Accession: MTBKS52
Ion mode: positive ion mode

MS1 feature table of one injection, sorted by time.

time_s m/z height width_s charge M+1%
532 143.957 1.5e1 5 - -
532 113.012 1.1e1 3 - -
533 149.961 6.1e0 4 - -
533 187.962 7.1e0 4 - -
534 100.010 7.1e0 8 - -
535 125.975 1.1e1 5 - -
536 111.521 2.0e1 15 - -
536 130.007 1.8e1 4 - -
536 171.995 1.5e1 4 - -
536 112.959 1.9e1 11 - -
537 156.966 1.5e1 8 - -
538 154.993 2.5e1 3 - -
538 102.088 6.1e0 5 - -
538 159.964 2.0e1 6 - -
538 258.883 1.8e1 9 - -
541 112.959 1.9e1 11 - -
541 111.981 2.7e1 7 - -
541 114.968 1.2e1 7 - -
541 139.027 8.1e0 4 - -
542 169.975 1.6e1 6 - -
542 143.960 1.5e1 3 - -
542 184.989 2.0e1 5 - -
542 126.962 8.1e0 5 - -
543 100.508 2.4e1 40 - -
543 487.093 1.4e1 2 - -
543 147.964 8.8e0 3 - -
544 101.067 8.1e0 6 - -
544 419.230 3.8e1 3 - -
544 169.980 1.6e1 4 - -
544 467.232 1.3e1 4 - -
544 112.514 1.0e1 4 - -
545 321.049 1.8e1 4 - -
546 369.179 2.0e1 5 - -
546 113.017 1.5e1 3 - -
546 389.184 3.4e1 3 - -
546 139.992 2.1e1 3 - -
547 112.518 9.1e0 2 - -
547 186.958 5.1e1 11 - -
547 489.105 1.3e1 6 - -
547 160.964 6.1e0 5 - -
548 425.130 3.1e1 8 - -
548 410.166 2.8e1 7 - -
548 795.337 2.1e1 7 - -
548 159.968 1.6e1 9 - -
548 471.245 9.1e0 3 - -
549 486.092 4.5e1 6 - -
549 111.519 1.7e1 13 - -
549 366.034 1.8e1 6 - -
549 119.050 7.1e0 5 - -
550 288.285 1.4e1 5 - -
550 114.971 1.3e1 9 - -
550 129.054 8.1e0 5 - -
550 466.223 5.2e1 8 - -
550 389.181 3.6e1 4 - -
550 147.064 1.3e1 4 - -
551 389.195 4.4e1 4 - -
551 826.244 1.8e1 4 - -
551 112.957 1.8e1 6 - -
551 130.006 1.7e1 5 - -
551 143.955 1.1e1 4 - -
551 385.170 8.1e0 5 - -
551 142.964 6.1e0 4 - -
552 419.225 4.2e1 8 - -
552 184.986 1.4e1 4 - -
552 491.108 1.1e1 3 - -
552 112.514 6.2e0 5 - -
553 141.957 3.3e1 5 - -
553 159.962 1.3e1 5 - -
553 122.071 1.0e1 3 - -
554 169.978 1.9e1 6 - -
554 117.971 7.2e0 5 - -
555 182.971 1.8e1 3 - -
555 112.960 1.4e1 4 - -
556 130.010 1.4e1 5 - -
556 171.999 1.3e1 7 - -
556 158.005 2.7e1 6 - -
556 100.008 7.8e0 8 - -
556 101.070 6.9e0 3 - -
557 141.959 4.9e1 13 - -
557 156.968 1.6e1 11 - -
557 101.509 6.1e0 5 - -
558 111.981 2.3e1 8 - -
558 277.185 1.3e1 6 - -
558 111.519 2.3e1 11 - -
558 117.935 8.1e0 5 - -
559 140.994 1.1e1 8 - -
559 164.000 6.1e0 3 - -
560 114.964 7.1e0 5 - -
560 169.983 1.7e1 2 - -
560 236.934 1.3e1 4 - -
560 126.953 7.1e0 3 - -
561 113.016 8.1e0 9 - -
562 154.990 1.8e1 6 - -
562 101.010 6.1e0 3 - -
563 102.009 1.0e1 11 - -
564 139.986 2.9e1 16 - -
564 158.003 3.1e1 16 - -
564 111.984 3.1e1 5 - -
564 100.011 9.8e0 7 - -
565 228.269 8.1e0 4 - -
565 241.886 2.3e1 12 - -
565 112.958 1.7e1 5 - -
565 138.978 7.1e0 5 - -
565 228.256 6.1e0 5 - -
566 112.516 1.1e1 5 - -
566 102.087 6.1e0 6 - -
567 139.022 7.1e0 2 - -
567 101.011 7.1e0 4 - -
568 115.965 2.7e1 29 - -
568 143.044 7.1e0 6 - -
569 169.982 1.8e1 5 - -
569 159.968 1.6e1 5 - -
569 113.015 9.1e0 3 - -
572 213.891 7.1e0 3 - -
573 303.886 8.1e0 6 - -
574 171.989 1.3e1 6 - -
574 114.970 8.1e0 3 - -
574 139.986 3.5e1 17 - -
577 236.931 1.1e1 6 - -
577 117.963 9.1e0 4 - -
577 130.969 5.2e1 22 - -
577 169.978 2.3e1 7 - -
578 269.227 1.4e1 6 - -
579 184.982 2.3e1 6 - -
579 144.982 8.1e0 5 - -
579 159.967 2.1e1 7 - -
579 293.203 1.1e1 3 - -
579 153.981 9.1e0 5 - -
579 143.043 6.1e0 2 - -
580 111.521 2.8e1 12 - -
580 128.952 5.2e1 43 - -
580 194.120 9.1e0 5 - -
581 130.967 5.1e1 9 - -
581 113.014 1.4e1 7 - -
581 100.508 2.8e1 30 - -
581 143.963 2.2e1 5 - -
581 102.014 9.1e0 8 - -
581 117.958 8.1e0 5 - -
582 102.019 1.4e1 4 - -
582 126.961 8.1e0 3 - -
583 130.008 1.6e1 12 - -
583 117.940 7.0e0 4 - -
584 169.972 1.1e1 5 - -
584 186.960 4.2e1 5 - -
584 112.515 1.0e1 4 - -
584 153.986 9.1e0 3 - -
585 143.956 1.5e1 4 - -
585 275.195 1.4e1 4 - -
586 333.195 9.1e0 5 - -
587 102.130 6.1e0 4 - -
588 158.003 3.0e1 6 - -
588 114.967 1.4e1 6 - -
589 140.991 1.2e1 5 - -
589 1191.623 1.2e1 6 - -
589 145.956 1.0e1 5 - -
589 115.968 2.4e1 6 - -
589 241.883 1.9e1 6 - -
590 111.984 2.2e1 5 - -
590 1179.107 1.0e1 4 - -
590 102.011 9.1e0 4 - -
590 184.987 1.7e1 3 - -
590 944.299 6.1e0 9 - -
591 1179.650 9.2e0 4 - -
591 114.972 1.3e1 2 - -
591 954.463 7.1e0 4 - -
592 199.984 6.2e0 6 - -
592 943.489 8.1e0 4 - -
593 110.018 3.8e1 44 - -
593 113.018 1.1e1 3 - -
593 184.982 1.8e1 9 - -
593 101.508 7.1e0 3 - -
594 112.516 1.1e1 11 - -
595 183.082 3.3e1 6 - -
595 145.930 1.3e1 9 - -
595 130.011 1.5e1 4 - -
596 943.499 6.1e0 4 - -
596 186.956 4.2e1 5 - -
596 169.978 1.0e1 3 - -
596 1179.124 9.1e0 7 - -
597 111.982 2.7e1 3 - -
597 183.079 2.7e1 5 - -
597 101.074 1.0e1 4 - -
598 139.988 2.9e1 13 - -
598 111.517 2.3e1 5 - -
598 143.958 2.0e1 4 - -
599 387.187 1.1e1 6 - -
599 169.981 1.2e1 6 - -
599 101.505 9.1e0 4 - -
599 147.975 6.1e0 5 - -
600 101.071 6.1e0 6 - -
601 159.966 1.3e1 7 - -
601 115.961 2.1e1 10 - -
602 113.015 1.7e1 7 - -
605 460.266 1.7e1 5 - -
605 110.520 7.1e0 4 - -
605 112.519 1.4e1 5 - -
606 303.887 1.1e1 4 - -
606 275.884 7.1e0 4 - -
606 184.987 2.0e1 3 - -
607 110.018 3.4e1 22 - -
607 415.212 2.5e1 5 - -
608 113.016 1.4e1 6 - -
609 171.996 1.2e1 6 - -
609 143.037 9.1e0 3 - -
609 460.264 1.8e1 3 - -
610 130.967 4.7e1 21 - -
610 416.177 8.1e0 5 - -
611 186.961 4.4e1 5 - -
611 139.991 3.2e1 3 - -
611 158.003 2.7e1 16 - -
611 143.960 2.4e1 15 - -
611 258.891 1.3e1 6 - -
612 100.016 7.0e0 3 - -
613 128.951 3.9e1 4 1 8
613 130.009 1.4e1 3 - -
613 102.007 6.1e0 5 - -
613 139.989 2.2e1 3 - -
613 113.011 9.1e0 10 - -
614 209.187 1.1e1 4 - -
614 141.959 4.5e1 10 - -
615 347.298 1.5e1 4 - -
615 101.507 6.1e0 2 - -
615 659.361 4.4e1 9 - -
615 169.978 1.9e1 3 - -
616 699.350 3.7e1 10 1 35
616 112.518 1.4e1 9 - -
617 354.268 2.6e1 4 - -
617 124.959 7.1e0 7 - -
617 141.002 1.2e1 4 - -
617 236.945 9.1e0 3 - -
618 100.015 9.1e0 4 - -
618 138.978 7.1e0 5 - -
618 366.149 2.6e1 11 - -
618 153.992 8.1e0 5 - -
619 128.954 4.5e1 17 - -
619 701.333 1.6e1 4 - -
619 186.962 4.7e1 8 - -
619 360.306 1.9e1 5 - -
620 730.280 4.4e1 9 1 51
620 367.144 4.1e1 7 - -
620 704.314 1.0e1 3 1 50
621 694.402 3.8e1 5 - -
621 154.986 2.2e1 5 - -
621 135.114 1.2e1 4 - -
621 113.016 1.1e1 4 - -
621 117.955 8.3e0 9 - -
621 366.648 8.1e0 5 - -
621 382.255 8.1e0 3 - -
621 187.954 6.1e0 2 - -
621 139.989 2.6e1 5 - -
621 677.356 1.4e1 8 - -
621 243.881 9.9e0 4 - -
622 140.997 1.4e1 6 - -
622 171.991 1.0e1 6 - -
623 390.320 3.0e1 2 - -
623 130.006 1.3e1 7 - -
623 100.010 1.3e1 2 - -
623 381.262 2.4e1 4 - -
623 700.355 1.3e1 3 - -
623 143.037 8.1e0 6 - -
624 354.267 3.1e1 4 - -
624 143.963 1.8e1 3 - -
624 112.958 1.1e1 4 - -
624 694.389 4.2e1 5 - -
624 335.259 2.7e1 3 - -
625 497.304 4.4e1 12 - -
625 115.966 2.1e1 8 - -
625 303.877 6.1e0 5 - -
626 176.969 6.1e0 3 - -
626 158.001 1.9e1 3 - -
626 236.940 9.1e0 5 - -
627 241.885 1.6e1 4 - -
628 141.962 4.7e1 8 - -
628 110.020 3.0e1 6 - -
628 182.978 1.9e1 6 - -
628 111.520 2.6e1 44 - -
629 184.984 2.4e1 7 - -
629 112.520 1.9e1 7 - -
629 113.016 1.8e1 5 - -
630 186.959 5.0e1 23 - -
630 165.988 6.1e0 5 - -
630 139.986 3.2e1 12 - -
630 169.975 1.2e1 13 - -
631 137.966 7.1e0 4 - -
631 140.994 1.7e1 4 - -
631 701.326 1.2e1 4 - -
632 159.969 1.7e1 3 - -
632 286.126 1.1e1 4 - -
633 354.276 3.5e1 5 - -
633 452.246 1.3e1 4 - -
633 696.400 1.0e1 6 - -
633 115.965 2.6e1 9 - -
633 154.990 1.6e1 4 - -
633 101.067 7.8e0 7 - -
634 130.005 1.2e1 4 - -
635 112.962 1.4e1 9 - -
635 112.515 1.1e1 7 - -
636 731.278 3.1e1 4 - -
636 158.003 2.5e1 25 - -
636 700.351 2.4e1 8 - -
636 368.146 1.9e1 6 - -
636 367.143 3.0e1 8 - -
636 241.885 1.8e1 5 - -
637 112.518 1.6e1 7 - -
637 100.010 9.7e0 7 - -
637 367.149 3.0e1 5 - -
638 335.256 3.8e1 3 - -
638 595.290 1.7e1 6 - -
638 701.345 1.5e1 11 - -
638 171.987 1.1e1 3 - -
639 354.271 3.9e1 7 - -
639 114.971 1.0e1 5 - -
639 102.011 7.1e0 7 - -
640 184.987 2.2e1 5 - -
640 130.005 1.6e1 5 - -
640 117.959 1.1e1 4 - -
640 335.260 3.9e1 5 - -
640 138.987 8.1e0 4 - -
640 101.072 8.1e0 9 - -
640 617.238 7.1e0 3 - -
641 700.359 2.2e1 4 - -
641 497.305 1.7e1 3 - -
641 515.312 9.7e0 2 - -
641 309.196 8.1e0 4 - -
642 492.272 1.4e1 8 - -
642 159.962 8.1e0 3 - -
643 143.961 2.2e1 20 - -
644 144.980 7.1e0 6 - -
644 111.517 2.3e1 8 - -
645 149.027 6.2e0 5 - -
645 169.984 1.4e1 5 - -
645 100.010 9.3e0 21 - -
646 101.010 8.0e0 4 - -
646 171.997 7.1e0 4 - -
647 110.018 4.2e1 28 - -
647 128.953 3.3e1 5 - -
647 110.516 6.1e0 5 - -
648 186.956 4.7e1 6 - -
648 182.971 2.2e1 3 - -
648 113.016 1.6e1 8 - -
648 494.319 7.1e0 8 - -
648 111.521 2.6e1 3 - -
648 223.990 6.1e0 5 - -
649 114.979 8.1e0 4 - -
649 112.960 1.1e1 7 - -
649 140.956 6.6e0 8 - -
651 128.950 3.6e1 10 - -
652 130.967 3.2e1 20 - -
653 140.995 2.0e1 6 - -
655 111.984 1.8e1 6 - -
655 520.269 1.6e1 3 - -
655 113.018 1.4e1 4 - -
655 171.989 1.0e1 5 - -
656 130.969 3.4e1 12 - -
656 111.981 1.4e1 8 - -
656 114.969 1.1e1 4 - -
656 159.971 1.2e1 4 - -
656 112.956 1.1e1 5 - -
657 111.519 2.6e1 15 - -
657 184.986 2.5e1 15 - -
658 145.927 7.1e0 7 - -
658 141.959 4.4e1 9 - -
658 143.961 2.7e1 6 - -
658 145.955 9.7e0 4 - -
659 154.993 1.9e1 9 - -
659 236.935 8.1e0 3 - -
659 115.966 2.6e1 4 - -
660 112.514 1.6e1 4 - -
660 241.885 1.6e1 8 - -
660 130.006 1.5e1 22 - -
660 333.131 8.1e0 4 - -
660 223.981 6.1e0 3 - -
660 139.987 4.1e1 37 - -
661 141.964 5.0e1 10 - -
661 128.952 3.8e1 8 - -
661 278.220 2.7e1 8 - -
662 432.881 1.1e1 2 - -
662 141.957 3.8e1 4 - -
663 182.978 2.5e1 4 - -
663 117.962 1.1e1 8 - -
663 169.974 1.0e1 6 - -
664 158.004 2.8e1 10 - -
664 577.276 1.3e1 3 - -
664 223.995 9.1e0 3 - -
665 130.967 3.6e1 16 - -
665 184.987 2.7e1 4 - -
665 143.961 2.3e1 6 - -
665 115.965 2.2e1 7 - -
666 141.961 4.9e1 10 - -
666 241.884 2.1e1 5 - -
666 140.998 2.2e1 4 - -
666 101.069 1.6e1 2 - -
667 113.016 2.0e1 14 - -
667 494.320 8.1e0 4 - -
667 368.158 7.1e0 5 - -
668 102.128 6.1e0 4 - -
668 169.978 1.0e1 6 - -
668 558.166 7.1e0 3 - -
669 265.881 6.1e0 4 - -
669 559.164 7.1e0 8 - -
